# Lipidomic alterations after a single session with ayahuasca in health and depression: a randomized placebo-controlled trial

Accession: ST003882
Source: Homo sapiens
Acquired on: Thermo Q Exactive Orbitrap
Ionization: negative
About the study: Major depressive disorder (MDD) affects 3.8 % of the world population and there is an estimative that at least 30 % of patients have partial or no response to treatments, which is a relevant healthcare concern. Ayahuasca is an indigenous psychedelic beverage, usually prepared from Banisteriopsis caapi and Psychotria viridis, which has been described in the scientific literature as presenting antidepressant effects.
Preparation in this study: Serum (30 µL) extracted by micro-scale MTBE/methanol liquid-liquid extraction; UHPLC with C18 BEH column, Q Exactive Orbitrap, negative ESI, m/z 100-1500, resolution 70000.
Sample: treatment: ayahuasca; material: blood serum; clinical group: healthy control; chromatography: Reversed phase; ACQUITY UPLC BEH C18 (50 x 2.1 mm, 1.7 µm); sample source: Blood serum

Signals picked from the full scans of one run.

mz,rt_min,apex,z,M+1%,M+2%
227.092,2.92,7.3e4,-,-,-
371.170,2.94,6.6e4,-,-,-
172.966,2.95,9.0e4,-,-,-
230.028,2.96,6.9e4,-,-,-
127.076,2.99,6.5e4,-,-,-
352.857,3.02,1.0e5,-,-,-
357.192,3.05,7.0e4,-,-,-
141.011,3.06,2.7e5,-,-,-
172.950,3.06,9.0e4,-,-,-
183.005,3.06,8.3e4,-,-,-
334.938,3.06,7.0e4,-,-,-
245.103,3.06,6.8e4,-,-,-
337.236,3.06,6.6e4,-,-,-
285.207,3.07,7.8e4,-,-,-
147.970,3.08,7.2e4,-,-,-
371.868,3.10,2.8e5,-,-,-
125.900,3.10,8.9e4,-,-,-
393.904,3.11,2.6e5,-,-,-
396.146,3.12,8.3e4,-,-,-
163.040,3.12,8.3e4,-,-,-
392.851,3.12,6.6e4,-,-,-
274.880,3.13,1.0e5,-,-,-
146.974,3.13,7.5e4,-,-,-
337.143,3.15,1.8e5,-,-,-
300.081,3.15,8.9e4,-,-,-
271.119,3.15,7.0e4,-,-,-
347.171,3.16,1.9e5,-,-,-
123.056,3.16,7.3e4,-,-,-
253.144,3.17,7.1e4,-,-,-
231.943,3.18,6.7e4,-,-,-
287.044,3.20,7.4e4,-,-,-
470.828,3.20,7.0e4,-,-,-
339.290,3.20,6.9e4,-,-,-
365.888,3.21,1.7e5,-,-,-
146.960,3.21,1.7e5,-,-,-
141.063,3.21,1.1e5,-,-,-
146.919,3.21,6.7e4,-,-,-
141.011,3.22,2.4e5,-,-,-
313.165,3.22,9.2e4,-,-,-
543.284,3.23,1.0e5,-,-,-
